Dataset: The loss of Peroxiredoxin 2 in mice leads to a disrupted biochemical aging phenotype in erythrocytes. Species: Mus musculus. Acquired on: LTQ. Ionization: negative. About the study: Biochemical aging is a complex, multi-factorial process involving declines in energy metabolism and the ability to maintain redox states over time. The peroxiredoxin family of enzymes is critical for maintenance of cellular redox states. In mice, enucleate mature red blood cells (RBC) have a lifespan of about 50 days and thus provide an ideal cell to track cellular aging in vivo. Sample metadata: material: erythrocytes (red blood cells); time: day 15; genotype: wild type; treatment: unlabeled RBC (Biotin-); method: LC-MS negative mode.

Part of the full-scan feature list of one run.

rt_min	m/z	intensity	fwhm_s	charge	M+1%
4.44	540.5	1.8e3	4	-	-
4.44	426.9	1.7e3	5	-	-
4.44	308.4	1.6e3	4	-	-
4.44	443.6	1.6e3	13	-	-
4.44	391.3	1.5e3	7	-	-
4.45	329.6	3.0e3	9	-	-
4.45	336.5	2.4e3	3	-	-
4.45	431.3	2.3e3	3	-	-
4.45	472.2	2.0e3	5	-	-
4.46	239.1	1.2e4	2	1	17
4.46	361.9	1.1e4	2	1	31
4.46	262.3	5.0e3	2	-	-
4.46	634.6	1.9e3	4	-	-
4.46	621.6	1.9e3	2	-	-
4.46	413.8	1.4e3	2	-	-
4.46	431.9	5.2e3	3	1	32
4.46	347.3	4.7e3	3	-	-
4.46	373.5	2.1e3	10	-	-
4.47	286.1	2.5e3	5	-	-
4.47	434.0	2.1e3	2	-	-
4.47	331.3	2.1e3	7	-	-
4.47	607.8	1.9e3	9	-	-
4.47	420.6	1.3e3	1	-	-
4.47	504.3	1.3e3	6	-	-
4.48	395.5	1.8e3	5	-	-
4.48	291.3	1.7e3	6	-	-
4.48	531.6	1.4e3	7	-	-
4.48	474.0	1.3e3	11	-	-
4.49	418.2	4.1e3	6	-	-
4.49	400.7	3.7e3	4	-	-
4.49	386.8	2.6e3	3	-	-
4.49	345.0	2.2e3	7	-	-
4.49	546.3	1.9e3	9	-	-
4.49	434.5	1.8e3	3	-	-
4.49	395.0	1.7e3	7	-	-
4.49	538.1	1.6e3	4	-	-
4.49	451.5	1.6e3	3	-	-
4.49	385.8	1.6e3	4	-	-
4.49	452.8	1.6e3	4	-	-
4.49	410.4	1.5e3	6	-	-
4.49	481.7	1.4e3	3	-	-
4.49	559.4	1.4e3	2	-	-
4.49	447.7	1.3e3	2	-	-
4.49	384.7	3.2e3	2	-	-
4.49	462.3	2.5e3	4	-	-
4.49	350.8	2.3e3	17	-	-
4.49	415.7	1.7e3	6	-	-
4.49	468.5	1.6e3	5	-	-
4.49	513.3	1.3e3	4	-	-
4.50	417.2	2.7e3	3	-	-
4.50	502.6	2.3e3	3	-	-
4.50	387.6	2.1e3	3	-	-
4.50	358.9	2.1e3	6	-	-
4.50	524.5	2.1e3	4	-	-
4.50	378.7	2.0e3	6	-	-
4.50	433.5	1.7e3	3	-	-
4.50	407.7	1.6e3	1	-	-
4.50	274.1	1.6e3	17	-	-
4.50	454.5	1.5e3	5	-	-
4.50	462.7	1.5e3	5	-	-
4.50	688.4	1.5e3	6	-	-
4.50	463.9	1.3e3	4	-	-
4.50	438.7	1.3e3	5	-	-
4.51	584.5	2.3e3	2	-	-
4.51	332.7	1.9e3	14	-	-
4.51	309.2	1.8e3	8	-	-
4.51	604.0	1.6e3	3	-	-
4.51	630.3	1.4e3	4	-	-
4.51	431.0	1.4e3	10	-	-
4.51	562.0	1.4e3	4	-	-
4.52	293.2	6.4e3	2	1	24
4.52	440.1	3.1e3	5	-	-
4.52	525.0	1.8e3	4	-	-
4.52	437.2	1.8e3	4	-	-
4.52	534.3	1.7e3	2	-	-
4.52	429.1	1.6e3	3	-	-
4.52	337.3	1.5e3	10	-	-
4.52	458.2	2.8e3	5	-	-
4.52	528.2	2.4e3	3	1	49
4.52	308.5	2.2e3	6	-	-
4.52	411.8	1.5e3	4	-	-
4.52	572.1	1.4e3	2	-	-
4.52	378.1	1.3e3	7	-	-
4.53	250.4	5.0e3	2	-	-
4.53	578.0	3.0e3	7	-	-
4.53	459.2	2.6e3	4	-	-
4.53	352.0	1.7e3	4	-	-
4.53	475.0	1.7e3	5	-	-
4.53	463.7	1.6e3	5	-	-
4.53	632.5	1.3e3	3	-	-
4.53	340.4	1.3e3	7	-	-
4.54	311.2	9.7e3	2	-	-
4.54	312.4	5.4e3	18	-	-
4.54	400.3	2.1e3	8	-	-
4.54	465.8	2.0e3	4	-	-
4.54	455.7	1.8e3	7	-	-
4.54	426.6	1.8e3	3	-	-
4.54	273.2	1.8e3	2	-	-
4.54	351.3	1.7e3	8	-	-
4.54	503.3	1.5e3	6	-	-
4.54	624.6	1.4e3	4	-	-
4.54	567.9	1.4e3	9	-	-
4.55	329.5	3.7e3	2	-	-
4.55	327.2	3.1e3	9	-	-
4.55	670.5	2.0e3	2	-	-
4.55	424.8	1.4e3	5	-	-
4.55	322.4	1.4e3	15	-	-
4.55	174.3	1.0e4	2	-	-
4.55	417.7	3.1e3	6	-	-
4.55	350.4	2.3e3	5	-	-
4.55	344.6	2.0e3	5	-	-
4.55	343.7	1.9e3	3	-	-
4.55	522.8	1.7e3	14	-	-
4.55	473.5	1.6e3	3	-	-
4.55	236.2	1.6e3	5	-	-
4.56	326.2	2.4e3	4	-	-
4.56	406.7	1.5e3	13	-	-
4.56	542.9	1.4e3	3	-	-
4.56	391.5	1.4e3	7	-	-
4.56	446.6	1.4e3	12	-	-
4.56	403.0	1.4e3	12	-	-
4.57	142.2	2.4e3	3	-	-
4.57	500.7	2.3e3	8	-	-
4.57	386.5	2.2e3	6	-	-
4.57	331.7	2.1e3	6	-	-
4.57	524.1	1.8e3	4	-	-
4.57	379.7	1.8e3	1	-	-
4.57	413.9	1.7e3	4	-	-
4.57	252.0	1.7e3	10	-	-
4.57	369.1	1.7e3	4	-	-
4.58	316.6	4.5e3	9	-	-
4.58	373.6	1.9e3	4	-	-
4.58	300.3	1.8e3	9	-	-
4.58	612.6	1.7e3	2	-	-
4.58	423.5	1.6e3	4	-	-
4.58	462.7	1.5e3	2	-	-
4.58	607.3	1.3e3	4	-	-
4.58	581.8	1.9e3	5	1	45
4.58	476.5	1.8e3	10	-	-
4.58	666.9	1.3e3	4	-	-
4.59	673.0	3.6e3	4	-	-
4.59	328.2	2.4e3	8	-	-
4.59	439.5	2.2e3	4	-	-
4.59	402.0	2.1e3	2	-	-
4.59	357.6	2.0e3	4	-	-
4.59	490.6	1.5e3	9	-	-
4.59	420.9	1.5e3	7	-	-
4.59	547.2	1.5e3	4	-	-
4.59	382.6	1.3e3	7	-	-
4.60	673.2	3.7e3	7	-	-
4.60	399.8	3.0e3	2	-	-
4.60	314.7	2.9e3	7	-	-
4.60	264.3	2.7e3	3	-	-
4.60	259.1	2.3e3	13	-	-
4.60	273.3	1.7e3	5	-	-
4.60	675.6	1.6e3	4	-	-
4.60	563.9	1.5e3	6	-	-
4.60	464.5	1.4e3	4	-	-
4.60	405.9	1.3e3	2	-	-
4.61	400.9	4.4e3	6	-	-
4.61	262.2	2.7e3	2	-	-
4.61	268.3	2.4e3	9	-	-
4.61	321.4	2.0e3	4	-	-
4.61	358.7	1.9e3	15	-	-
4.61	263.2	1.8e3	3	-	-
4.61	802.6	1.5e3	4	-	-
4.61	409.7	1.4e3	5	-	-
4.61	560.0	1.4e3	6	-	-
4.61	372.7	4.9e3	19	-	-
4.61	433.3	2.7e3	4	-	-
4.61	628.4	1.6e3	4	-	-
4.61	442.6	1.6e3	3	-	-
4.61	353.3	1.6e3	12	-	-
4.61	486.4	1.5e3	2	-	-
4.61	774.7	1.5e3	4	-	-
4.61	344.2	1.4e3	3	-	-
4.61	574.9	1.3e3	6	-	-
4.62	191.2	2.9e3	4	-	-
4.62	432.6	2.7e3	3	-	-
4.62	474.6	2.3e3	4	-	-
4.62	508.8	2.1e3	4	-	-
4.62	396.0	1.9e3	3	-	-
4.62	335.6	1.8e3	3	-	-
4.62	590.4	1.5e3	3	-	-
4.62	478.1	1.5e3	5	-	-
4.63	127.2	1.5e4	2	-	-
4.63	144.3	8.9e3	5	-	-
4.63	329.1	5.7e3	11	-	-
4.63	100.2	5.3e3	13	-	-
4.63	126.2	5.3e3	2	-	-
4.63	333.5	3.8e3	7	-	-
4.63	859.0	3.4e3	3	1	44
4.63	460.2	2.3e3	2	-	-
4.63	192.1	2.2e3	3	-	-
4.63	657.1	2.0e3	8	-	-
4.63	417.4	2.0e3	6	-	-
4.63	392.4	2.0e3	3	-	-
4.63	483.4	2.0e3	7	-	-
4.63	429.5	2.0e3	7	-	-
4.63	479.8	1.5e3	5	-	-
4.63	572.1	1.5e3	9	-	-
4.63	380.5	1.4e3	6	-	-
4.63	443.7	1.4e3	5	-	-
4.64	250.3	4.1e3	7	-	-
4.64	386.9	2.5e3	5	-	-
4.64	388.6	2.1e3	5	-	-
4.64	500.4	1.9e3	2	-	-
4.64	438.4	1.8e3	3	-	-
4.64	413.1	1.7e3	12	-	-
4.64	567.6	1.5e3	5	-	-
4.64	817.9	1.4e3	5	-	-
4.64	872.8	1.3e3	2	-	-
4.64	266.4	8.2e3	4	-	-
4.64	328.7	6.5e3	6	-	-
4.64	376.9	6.4e3	3	1	25
4.64	398.7	3.6e3	13	-	-
4.64	315.5	2.4e3	5	-	-
4.64	345.6	2.4e3	2	-	-
4.64	338.6	2.1e3	5	-	-
4.64	316.1	1.9e3	3	-	-
4.64	604.4	1.8e3	3	1	46
4.64	359.4	1.6e3	10	-	-
4.64	482.1	1.6e3	5	-	-
4.64	680.5	1.5e3	5	-	-
4.64	422.2	1.4e3	3	-	-
4.64	518.0	1.4e3	10	-	-
4.64	553.6	1.3e3	7	-	-
4.65	324.5	2.3e3	5	-	-
4.65	477.0	1.7e3	4	-	-
4.65	704.0	1.7e3	4	-	-
4.65	566.7	1.6e3	3	-	-
4.65	419.5	1.6e3	14	-	-
4.65	588.1	1.5e3	4	-	-
4.65	673.5	1.4e3	5	-	-
4.65	587.0	1.4e3	3	-	-
4.66	502.3	3.6e3	4	1	38
4.66	524.5	2.8e3	3	-	-
4.66	586.4	2.1e3	4	-	-
4.66	441.5	1.9e3	10	-	-
4.66	414.6	1.8e3	5	-	-
4.66	427.4	1.7e3	5	-	-
4.66	738.9	1.7e3	2	-	-
4.66	396.5	1.7e3	3	-	-
4.66	519.4	1.5e3	6	-	-
4.66	490.1	1.4e3	7	-	-
4.66	695.6	1.3e3	4	1	67
4.66	499.7	1.3e3	4	-	-
4.66	557.0	1.3e3	4	-	-
4.67	286.6	3.5e3	17	-	-
4.67	371.8	3.0e3	4	-	-
4.67	449.3	2.5e3	9	-	-
4.67	526.8	1.5e3	14	-	-
4.67	386.1	1.3e3	5	-	-
4.67	355.0	2.4e3	7	-	-
4.67	110.2	2.3e3	9	-	-
4.67	672.5	1.8e3	4	-	-
4.67	498.6	1.8e3	7	-	-
4.67	302.3	1.7e3	11	-	-
4.67	336.7	1.6e3	5	-	-
4.67	583.9	1.5e3	4	-	-
4.67	398.1	1.5e3	4	-	-
4.67	494.7	1.4e3	3	-	-
4.67	387.5	1.3e3	9	-	-
4.68	288.9	9.1e3	2	1	22
4.68	273.0	3.4e3	11	-	-
4.68	287.5	2.1e3	3	-	-
4.68	399.7	2.1e3	2	-	-
4.68	430.6	1.7e3	5	-	-
4.69	344.2	2.1e3	5	-	-
4.69	460.8	2.0e3	7	-	-
4.69	323.1	1.7e3	6	-	-
4.69	466.7	1.6e3	4	-	-
4.70	524.1	9.9e3	2	1	35
4.70	418.4	5.6e3	9	-	-
4.70	546.4	1.9e3	2	-	-
4.70	338.4	1.8e3	3	-	-
4.70	390.3	1.7e3	2	-	-
4.70	386.6	1.6e3	5	-	-
4.70	274.2	1.5e3	2	-	-
4.70	441.8	1.5e3	4	-	-
4.70	497.3	1.3e3	4	-	-
4.70	543.0	1.3e3	9	-	-
4.70	342.3	2.4e3	7	-	-
4.70	371.1	2.3e3	4	-	-
4.70	506.9	2.2e3	8	-	-
4.70	376.4	2.1e3	6	-	-
4.70	332.9	2.1e3	4	-	-
4.70	504.5	1.9e3	4	-	-
4.70	462.7	1.9e3	4	-	-
4.70	446.3	1.9e3	11	-	-
4.70	545.2	1.9e3	6	-	-
4.70	708.8	1.8e3	2	-	-
4.70	347.3	1.7e3	3	-	-
4.70	512.8	1.6e3	4	-	-
4.70	396.0	1.5e3	2	-	-
4.70	475.6	1.4e3	6	-	-
4.70	437.3	1.3e3	3	-	-
4.71	439.9	3.5e3	5	-	-
4.71	310.3	2.1e3	9	-	-
4.71	368.6	1.8e3	18	-	-
4.71	340.4	1.8e3	3	-	-
4.71	394.9	1.7e3	1	-	-
4.71	576.0	1.7e3	2	-	-
4.71	535.8	1.6e3	2	-	-
4.71	554.1	1.3e3	5	-	-
4.71	723.6	1.3e3	6	-	-
4.72	434.2	2.8e3	3	-	-
4.72	375.2	2.4e3	3	-	-
4.72	367.4	2.1e3	8	-	-
4.72	619.0	2.1e3	3	-	-
4.72	542.0	2.0e3	5	-	-
4.72	450.8	1.4e3	3	-	-
4.72	540.5	1.4e3	5	-	-
4.72	508.1	1.4e3	6	-	-
4.72	659.3	1.3e3	2	-	-
4.73	356.1	3.5e3	2	-	-
4.73	398.8	3.4e3	5	-	-
4.73	592.0	2.5e3	6	-	-
4.73	817.9	2.3e3	2	-	-
4.73	453.8	2.0e3	4	-	-
4.73	480.0	1.7e3	5	-	-
4.73	713.8	1.4e3	2	1	52
4.73	373.8	2.5e3	7	-	-
4.73	350.9	2.2e3	3	-	-
4.73	593.2	2.0e3	6	-	-
4.73	355.2	1.8e3	9	-	-
4.73	612.9	1.7e3	5	-	-
4.73	236.2	1.5e3	5	-	-
4.73	323.3	1.4e3	5	-	-
4.74	417.1	3.3e3	11	-	-
4.74	502.5	3.2e3	10	-	-
4.74	456.2	3.0e3	3	-	-
4.74	315.0	2.5e3	5	-	-
4.74	476.5	2.2e3	5	-	-
4.74	542.4	2.1e3	8	-	-
4.74	288.3	2.1e3	5	-	-
4.74	568.2	2.1e3	4	-	-
4.74	564.3	1.9e3	5	-	-
4.74	478.6	1.8e3	3	-	-
4.74	454.4	1.7e3	5	-	-
4.74	379.6	1.7e3	3	-	-
4.74	625.6	1.5e3	4	-	-
4.74	360.4	1.4e3	3	-	-
4.74	471.8	1.4e3	3	-	-
4.74	390.9	1.3e3	3	-	-
4.75	242.5	9.5e3	9	-	-
4.75	272.3	3.1e3	7	-	-
4.75	432.6	2.1e3	6	-	-
4.75	348.3	1.9e3	6	-	-
4.75	395.5	1.9e3	3	-	-
4.75	500.4	1.9e3	6	-	-
4.75	444.4	1.6e3	5	-	-
4.75	606.7	1.5e3	6	-	-
4.75	346.1	1.5e3	6	-	-
4.75	357.9	1.3e3	4	-	-
4.76	372.7	4.2e3	4	-	-
4.76	417.8	2.9e3	5	-	-
4.76	456.7	2.3e3	6	-	-
4.76	472.8	2.2e3	5	-	-
4.76	407.0	1.6e3	7	-	-
4.76	448.4	1.5e3	11	-	-
4.76	393.1	1.5e3	9	-	-
4.76	352.3	1.5e3	7	-	-
4.76	600.9	1.3e3	4	-	-
4.76	351.5	1.3e3	4	-	-
4.76	427.3	1.8e3	2	-	-
4.76	544.0	1.6e3	6	-	-
4.76	460.3	1.5e3	4	-	-
4.76	381.5	1.4e3	4	-	-
4.76	498.0	1.3e3	5	-	-
4.77	471.3	2.5e3	3	-	-
4.77	392.4	2.4e3	8	-	-
4.77	343.1	2.3e3	5	-	-
4.77	344.9	2.3e3	4	-	-
4.77	408.0	2.3e3	4	-	-
4.77	560.3	2.0e3	2	-	-
4.77	349.1	1.9e3	4	-	-
4.77	619.4	1.8e3	4	-	-
4.77	539.7	1.7e3	4	-	-
4.77	435.6	1.7e3	5	-	-
4.77	612.3	1.6e3	4	-	-
4.77	499.0	1.4e3	2	-	-
4.77	610.9	1.3e3	7	-	-
4.78	441.0	2.4e3	3	-	-
4.78	429.0	1.9e3	11	-	-
4.78	409.1	1.5e3	11	-	-
4.78	405.3	1.4e3	8	-	-
4.78	554.6	1.4e3	4	-	-
4.78	380.6	1.4e3	4	-	-
4.78	509.1	1.3e3	5	-	-
4.79	365.3	3.1e3	4	-	-
4.79	367.6	2.1e3	11	-	-
4.79	479.0	2.1e3	3	-	-
4.79	516.2	2.0e3	6	-	-
4.79	493.2	1.9e3	6	-	-
4.79	437.6	1.8e3	2	-	-
4.79	525.2	1.8e3	5	-	-
4.79	459.8	1.7e3	3	-	-
4.79	489.7	1.6e3	2	-	-
4.79	505.3	1.5e3	4	-	-
